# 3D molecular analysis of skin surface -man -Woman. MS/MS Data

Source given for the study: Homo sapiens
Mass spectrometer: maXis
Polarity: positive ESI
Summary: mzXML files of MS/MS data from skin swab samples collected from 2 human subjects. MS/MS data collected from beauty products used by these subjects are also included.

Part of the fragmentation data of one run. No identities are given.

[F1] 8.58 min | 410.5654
```
> 214.2486 383
> 228.0842 240
> 261.2178 233
> 268.3044 316
> 270.3149 999
> 271.3156 286
> 274.1961 105
> 340.1678 158
> 341.1740 338
> 372.1588 270
> 390.0596 293
> 404.2460 233
> 408.1437 83
> 408.4498 286
```

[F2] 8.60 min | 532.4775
```
> 158.9654 343
> 204.1726 277
> 205.1404 292
> 226.9522 999
> 243.0394 401
> 261.7231 139
> 271.0818 277
> 280.8416 226
> 282.1435 292
> 328.9271 313
> 330.2527 241
> 362.9283 416
> 363.9221 262
> 399.9135 175
> 416.9535 219
> 447.9131 379
> 449.3543 292
> 465.2172 190
> 466.8085 255
> 469.3913 153
> 486.3488 313
> 495.3056 262
> 529.3760 328
> 530.3727 190
> 530.4232 328
```

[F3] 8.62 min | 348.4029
```
> 160.1441 749
> 303.1058 604
> 306.8863 999
> 346.0795 354
> 346.1461 562
```

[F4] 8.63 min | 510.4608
```
> 116.0551 425
> 135.0010 405
> 173.1528 781
> 174.1551 376
> 185.1355 623
> 186.1223 366
> 214.1536 999
> 217.1195 376
> 231.1916 643
> 233.1747 504
> 242.9247 840
> 243.1781 494
> 268.1025 415
> 271.1899 415
> 272.1916 366
> 289.2291 415
> 306.8897 376
> 374.8835 425
> 438.2555 425
> 439.1510 455
> 442.8722 395
> 471.0955 742
> 499.3566 415
> 500.3753 415
> 500.8694 366
> 507.3182 435
> 507.3317 376
> 507.8040 415
> 508.2838 652
> 508.4184 376
> 508.8312 435
```

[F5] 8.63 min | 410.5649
```
> 158.1862 297
> 186.2173 252
> 187.2287 468
> 200.2400 315
> 226.9709 144
> 237.1082 396
> 270.3112 999
> 271.3144 468
> 298.3582 540
> 299.3453 432
> 311.0655 261
> 338.3430 351
> 367.1974 414
> 402.1567 360
> 405.2028 153
> 407.4769 108
> 408.4494 333
> 409.0085 180
```

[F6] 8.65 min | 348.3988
```
> 159.9755 738
> 301.0173 825
> 307.2559 999
> 346.1870 956
```

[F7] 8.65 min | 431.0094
```
> 157.0871 118
> 158.9623 211
> 224.0191 121
> 226.9527 999
> 227.9462 110
> 273.0543 82
> 294.9405 158
> 295.9369 107
> 298.3480 104
> 303.0747 62
> 311.2938 107
> 334.2675 158
> 361.3307 87
> 362.9200 459
> 363.9475 149
> 364.9363 104
> 375.2091 135
> 394.3074 118
> 405.2270 90
> 428.0980 98
> 428.2256 53
> 428.2997 84
> 428.7239 166
> 429.1813 104
> 429.3131 113
> 429.3751 68
```

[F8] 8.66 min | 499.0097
```
> 158.9679 265
> 188.1364 213
> 226.9524 999
> 227.9492 218
> 228.9536 208
> 294.9417 189
> 295.9472 227
> 326.3665 194
> 347.8697 180
> 362.9313 128
> 363.9262 147
> 375.1937 156
> 430.9184 151
> 459.4697 80
> 463.2690 199
> 463.7830 185
> 466.3098 223
> 466.8239 251
> 467.3246 256
> 470.9618 166
> 478.1479 85
> 478.4264 128
> 496.7636 194
> 497.2427 199
> 497.3654 507
> 497.4468 218
```

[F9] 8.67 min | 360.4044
```
> 137.1433 296
> 158.9615 373
> 226.9491 999
> 227.1719 120
> 229.1645 134
> 252.1117 289
> 342.3299 324
> 356.1380 106
> 358.7561 239
```

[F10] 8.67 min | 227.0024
```
> 154.9573 610
> 158.9641 907
> 159.1662 259
> 185.1032 907
> 196.1089 648
> 197.1020 537
> 198.1089 999
> 210.1261 944
> 212.0223 832
> 212.1093 352
```

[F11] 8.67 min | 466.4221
```
> 128.9556 731
> 226.2762 892
> 226.9530 999
> 235.9242 250
> 265.9633 696
> 329.2413 678
> 381.1639 696
> 381.2999 874
> 382.1629 803
> 400.2322 696
> 400.7936 571
> 401.9097 446
> 426.3257 696
> 430.9062 268
> 441.1805 642
> 443.1510 571
> 463.2783 767
> 463.3119 642
> 463.7866 892
> 464.2246 749
> 464.2889 731
> 464.3575 428
> 464.4604 428
```

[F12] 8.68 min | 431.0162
```
> 156.9849 130
> 158.9591 184
> 226.9507 999
> 227.2529 175
> 229.0260 130
> 252.8704 193
> 294.9354 381
> 309.6637 63
> 346.8723 157
> 355.9766 179
> 360.3255 519
> 362.3413 166
> 362.9275 443
> 364.8832 224
> 364.9174 197
> 392.2164 121
> 395.2722 269
> 415.0303 99
> 428.2216 215
> 428.3040 175
> 428.3658 170
> 429.1732 170
> 429.2557 215
> 429.3197 296
```

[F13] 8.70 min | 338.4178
```
> 97.0965 453
> 97.1142 505
> 100.0756 432
> 135.0010 443
> 137.1292 391
> 186.1522 412
> 212.1977 453
> 219.2061 412
> 223.2009 278
> 237.2186 494
> 241.2407 422
> 242.2275 319
> 254.2517 371
> 268.2632 350
> 282.2639 93
> 303.3050 597
> 304.2987 288
> 321.3152 999
> 322.3170 299
```

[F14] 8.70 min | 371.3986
```
> 101.0569 222
> 111.0419 95
> 113.0441 71
> 129.0521 999
> 129.1726 44
> 130.0537 86
> 130.8810 61
> 147.0636 231
> 148.0691 139
> 149.8703 50
> 241.1815 151
> 259.1857 132
> 260.1944 65
> 357.3931 101
> 368.4339 94
> 369.2631 95
> 369.2898 73
> 369.3854 76
> 369.4323 145
```

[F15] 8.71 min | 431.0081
```
> 90.9733 60
> 158.9655 93
> 205.9905 62
> 226.9530 363
> 252.8703 85
> 258.1785 50
> 313.2662 75
> 360.3141 57
> 361.3345 65
> 362.9057 43
> 393.2985 999
> 393.3558 53
> 394.2995 45
> 429.1649 58
> 429.2872 67
> 429.3191 151
```

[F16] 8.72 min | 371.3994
```
> 101.0618 123
> 107.0830 62
> 111.0420 296
> 112.0457 123
> 113.1321 55
> 114.1298 46
> 127.0713 54
> 129.0524 999
> 130.0608 52
> 131.0585 86
> 147.0628 460
> 175.9557 53
> 223.1682 54
> 234.9319 62
> 240.9132 62
> 241.1774 63
> 242.1748 42
> 259.1918 107
> 279.1039 42
> 329.2664 69
> 369.1368 50
> 369.2285 52
```

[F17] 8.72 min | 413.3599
```
> 270.3126 313
> 345.1918 174
> 345.8982 100
> 370.0204 152
> 371.1541 161
> 373.2461 152
> 385.2923 100
> 410.0312 135
> 410.4628 343
> 411.0915 130
> 411.3030 208
> 411.3473 265
> 411.4763 999
> 411.6524 61
```

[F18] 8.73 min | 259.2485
```
> 143.1087 244
> 173.0593 249
> 181.1533 158
> 198.9582 140
> 217.1899 217
> 257.0607 167
> 257.0982 999
> 257.1596 172
> 257.3032 230
```

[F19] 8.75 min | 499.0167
```
> 156.8303 285
> 157.0813 242
> 157.1070 218
> 158.0211 315
> 158.9636 466
> 161.0139 272
> 220.8055 194
> 226.9531 999
> 255.0517 176
> 294.2075 212
> 294.9339 424
> 334.8133 115
> 359.2195 248
> 362.9274 915
> 363.1748 109
> 363.9715 267
> 364.9362 242
> 377.0110 109
> 393.2957 260
> 394.3034 236
> 430.9082 291
> 431.9018 230
> 435.2493 230
> 458.9665 224
> 466.3057 121
> 470.3186 133
> 495.0267 206
> 495.3544 279
> 496.2892 182
> 496.5507 127
> 497.3527 484
```

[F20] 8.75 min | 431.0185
```
> 90.9752 116
> 158.9632 281
> 160.8373 58
> 184.8893 133
> 226.9517 999
> 227.9491 90
> 273.2186 61
> 276.0443 64
> 292.9121 72
> 294.9378 301
> 320.8689 98
> 332.1972 145
> 361.8262 87
> 362.6783 52
> 362.9253 330
> 363.9294 125
> 388.8466 127
> 393.2939 168
> 397.2483 168
> 428.2321 148
> 428.3120 107
> 429.1675 197
> 429.2142 148
> 429.2620 96
> 429.3114 209
```

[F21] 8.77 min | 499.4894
```
> 158.0861 110
> 158.9662 189
> 158.9854 123
> 226.9516 999
> 227.0038 152
> 227.9461 121
> 228.9625 107
> 232.0406 71
> 252.8702 123
> 294.9407 131
> 295.9436 118
> 353.2599 92
> 362.9207 68
> 388.8661 79
> 393.3241 42
> 496.5728 71
> 496.8122 97
> 497.2729 97
> 497.3592 280
```

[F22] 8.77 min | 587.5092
```
> 158.9654 115
> 215.0546 104
> 215.1071 54
> 226.9511 197
> 235.0417 72
> 270.9802 104
> 277.1428 93
> 294.9386 90
> 313.3294 61
> 314.1471 52
> 336.9318 79
> 448.8988 61
> 472.9302 99
> 478.6917 68
> 479.3057 59
> 499.5789 81
> 499.8947 90
> 538.0431 66
> 542.4086 70
> 542.8859 88
> 542.9370 52
> 545.9684 66
> 546.3172 86
> 548.7614 50
> 553.3728 999
> 553.8788 436
> 554.3787 147
> 554.8820 106
> 557.7513 75
> 569.6125 106
> 584.3370 79
> 585.3138 72
> 585.3793 151
> 585.9297 59
> 585.9683 90
```

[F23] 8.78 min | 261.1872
```
> 259.0774 595
> 259.1163 999
> 259.1607 510
```

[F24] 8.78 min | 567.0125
```
> 140.0429 129
> 158.9623 119
> 170.9535 105
> 173.0698 54
> 226.9503 999
> 265.9621 247
> 294.9439 400
> 362.9260 674
> 363.9255 190
> 393.2964 112
> 430.7902 85
> 430.9194 464
> 435.2326 190
> 481.2548 51
> 497.3845 125
> 498.8987 108
> 499.3832 156
> 502.4870 54
> 506.5045 139
> 508.2524 169
> 533.3736 186
> 564.4058 119
> 565.3349 105
> 565.3989 88
```

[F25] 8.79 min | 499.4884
```
> 157.0833 270
> 158.0861 135
> 158.9621 106
> 159.0131 72
> 175.1465 78
> 226.9521 999
> 227.9672 126
> 233.1027 86
> 253.8711 126
> 257.1086 126
> 293.9926 43
> 294.9466 149
> 294.9861 129
> 295.0203 123
> 320.8595 135
> 339.2513 95
> 362.9265 189
> 364.8907 146
> 390.8304 106
> 430.7738 83
> 430.9018 103
> 463.2775 152
> 496.8434 152
> 497.2488 121
> 497.3573 318
```

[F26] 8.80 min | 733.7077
```
> 158.9672 427
> 175.1307 230
> 218.9175 286
> 226.9511 999
> 286.9530 275
> 314.3200 225
> 327.2261 213
> 362.9305 292
> 393.3084 264
> 394.2882 275
> 406.2930 258
> 420.8875 213
> 430.9122 359
> 522.8394 320
> 526.1429 382
> 566.8921 225
> 667.0871 303
> 690.4854 511
> 698.8810 236
> 712.0977 376
> 722.8094 286
> 723.2910 230
> 724.2693 387
> 727.1112 225
> 730.1832 213
> 730.8232 281
> 731.2977 382
> 731.5302 247
> 731.5656 427
> 731.6302 382
> 731.9854 219
> 732.0984 320
```

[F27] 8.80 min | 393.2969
```
> 107.9661 115
> 256.9554 101
> 270.9672 115
> 308.8798 139
> 388.4465 79
> 389.4353 30
> 389.8595 71
> 390.9091 76
> 391.1294 104
> 391.1741 87
> 393.2991 999
```

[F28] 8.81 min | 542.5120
```
> 115.0692 174
> 115.1055 140
> 135.0011 153
> 159.1337 147
> 173.1524 999
> 174.1606 164
> 214.1553 409
> 215.1570 208
> 232.1955 150
> 243.1752 805
> 252.1845 157
> 255.1473 164
> 272.1933 338
> 274.1833 170
> 289.2466 153
> 301.2165 177
> 301.7187 150
> 302.2127 157
> 330.7411 170
> 331.2518 150
> 332.2193 157
> 336.9249 143
> 348.2857 157
> 359.2463 181
> 374.8896 157
> 388.2760 157
> 389.2512 181
> 404.9336 157
> 406.9599 147
> 417.2994 140
> 427.3034 157
> 457.3232 174
> 472.9202 177
> 487.3343 170
> 503.3444 143
```

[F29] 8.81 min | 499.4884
```
> 90.9764 259
> 157.0812 465
> 158.9631 97
> 185.8864 133
> 186.0763 126
> 226.9507 999
> 227.2560 61
> 227.9590 272
> 228.9538 149
> 282.9331 145
> 294.9436 139
> 362.9310 226
> 379.8562 155
> 388.8509 107
> 430.9179 116
> 458.9329 100
> 493.8814 61
> 495.1291 81
> 495.6693 74
> 496.2631 152
> 496.7197 58
> 497.1899 107
> 497.2343 78
> 497.3590 482
> 497.6691 74
> 499.4861 145
```

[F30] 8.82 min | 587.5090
```
> 158.9631 70
> 175.9401 66
> 226.9532 66
> 282.9532 60
> 362.9174 73
> 371.1545 71
> 430.9229 66
> 447.8925 68
> 452.9385 68
> 527.1890 63
> 542.2193 80
> 542.9608 45
> 551.3400 65
> 553.0585 60
> 553.3299 60
> 553.3821 999
> 553.6232 71
> 553.6602 46
> 553.8811 626
> 553.9443 98
> 554.3865 364
> 554.5052 65
> 554.6505 51
> 554.8798 129
> 555.3911 75
> 558.6640 46
> 564.9172 106
> 584.3397 48
> 584.4337 53
> 584.8755 83
> 585.3205 76
> 585.3697 51
> 585.3783 81
> 585.4394 51
> 585.8246 73
```

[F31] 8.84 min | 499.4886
```
> 157.0811 98
> 158.9631 120
> 184.8949 95
> 226.9510 999
> 227.2290 75
> 227.9552 142
> 228.9508 84
> 255.1346 187
> 255.1569 95
> 265.9829 173
> 294.9420 137
> 295.9954 193
> 318.8694 64
> 320.8728 92
> 325.2033 92
> 331.0526 117
> 362.9237 274
> 371.6530 75
> 424.3563 117
> 430.9048 190
> 458.9436 134
> 496.3368 117
> 496.5513 151
> 496.8084 87
> 497.2485 112
> 497.3525 497
```

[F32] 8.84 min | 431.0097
```
> 158.9589 138
> 226.9504 999
> 227.9547 131
> 294.9367 252
> 320.8621 104
> 362.9281 690
> 363.9339 151
> 364.9366 158
> 366.4129 111
> 381.8753 61
> 388.2352 148
> 397.2249 148
> 411.2211 114
> 428.2630 108
> 428.7367 124
> 429.1364 111
> 429.1753 98
> 429.2188 124
> 429.3156 198
> 429.4167 50
```

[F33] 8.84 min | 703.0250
```
> 158.9621 250
> 226.9502 999
> 227.9586 125
> 230.9179 110
> 252.8674 128
> 312.0457 140
> 352.9052 140
> 362.9232 338
> 364.8987 143
> 369.1907 131
> 430.9170 344
> 430.9642 152
> 431.9103 189
> 433.2886 107
> 459.3038 116
> 498.9070 225
> 516.9379 143
> 526.3077 152
> 566.8897 883
> 634.8694 222
> 672.4480 134
> 678.0472 146
> 698.9553 143
> 699.0079 161
> 699.1026 125
> 700.1498 189
> 700.3908 104
> 701.3989 168
> 701.5197 131
```

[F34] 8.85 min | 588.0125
```
> 173.0857 128
> 226.9581 161
> 245.1068 114
> 287.0847 117
> 294.9386 142
> 317.8931 120
> 362.9262 161
> 417.1815 112
> 420.1942 103
> 451.0223 87
> 517.4628 106
> 522.8308 122
> 550.4600 120
> 552.6328 93
> 553.3821 999
> 553.4405 103
> 553.8853 942
> 554.0665 136
> 554.2288 117
> 554.3868 509
> 554.6318 114
> 554.8895 166
> 555.9304 93
> 580.0170 122
> 585.3137 84
> 585.3768 90
> 585.4717 125
> 586.3516 87
```

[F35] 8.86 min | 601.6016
```
> 218.7616 177
> 226.9458 999
> 227.9507 319
> 241.0338 276
> 258.9144 220
> 262.9510 283
> 265.9601 460
> 270.9837 234
> 294.9350 234
> 303.1337 227
> 329.1944 234
> 339.2368 227
> 355.2262 220
> 362.9295 276
> 379.9258 290
> 383.2800 276
> 388.8546 262
> 399.0429 340
> 400.8893 269
> 401.9337 234
> 430.9153 326
> 431.9269 460
> 433.9182 198
> 469.9306 248
> 534.8041 340
> 555.4002 283
> 566.8906 234
> 573.5754 489
> 588.2346 184
> 589.3112 432
> 594.1996 177
> 598.3292 198
> 598.4293 432
> 599.3488 333
> 599.3906 290
> 599.4575 241
```

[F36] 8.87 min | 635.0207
```
> 90.9722 153
> 158.9630 455
> 226.9520 639
> 243.0489 144
> 253.1331 82
> 257.8622 137
> 265.1592 92
> 294.9337 119
> 341.1965 110
> 362.1520 98
> 362.9279 999
> 363.4177 79
> 363.9352 156
> 364.8985 95
> 364.9251 116
> 367.0299 122
> 418.9265 119
> 430.9149 403
> 432.9240 140
> 473.3831 82
> 487.3193 89
> 498.8963 116
> 500.8564 79
> 567.8859 95
> 569.3292 104
> 595.3447 110
> 616.6743 134
> 631.4561 223
> 632.4205 107
> 632.4839 92
> 632.9236 101
> 632.9615 205
> 633.1168 140
> 633.3920 89
> 633.4672 165
```

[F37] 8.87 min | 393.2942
```
> 158.9555 212
> 173.0856 245
> 216.9409 229
> 216.9614 169
> 216.9995 119
> 256.9779 237
> 294.2418 271
> 328.2312 389
> 329.2485 347
> 336.1254 271
> 374.8432 279
> 390.7716 135
> 391.1021 237
> 391.2083 102
> 391.4563 263
> 393.2988 999
```

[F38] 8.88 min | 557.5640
```
> 135.0056 273
> 136.0062 280
> 148.9656 287
> 188.9888 300
> 216.9202 300
> 226.9500 246
> 243.9398 233
> 265.1624 253
> 362.9398 127
> 387.2358 193
> 406.9550 240
> 430.9225 240
> 469.1630 280
> 470.2755 193
> 471.2122 180
> 472.5521 187
> 486.9151 333
> 489.2051 246
> 493.1163 260
> 510.3854 280
> 530.7853 433
> 553.8782 999
> 554.3381 340
> 554.3828 859
> 554.8784 646
> 554.9311 307
> 555.1843 260
> 555.2170 207
> 555.2909 320
> 555.3983 546
> 555.5172 280
> 555.6016 187
> 555.8536 293
```

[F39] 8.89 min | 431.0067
```
> 90.9752 105
> 158.9608 108
> 226.0008 151
> 226.9527 999
> 228.1655 62
> 228.9566 116
> 229.9602 103
> 251.2341 41
> 275.1030 121
> 294.9396 77
> 311.2937 69
> 362.9272 172
> 363.1331 103
> 393.2966 87
> 398.2403 118
> 415.2409 72
> 429.1772 105
> 429.2761 105
> 429.3275 139
```

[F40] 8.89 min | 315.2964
```
> 313.2117 372
> 313.3654 999
```
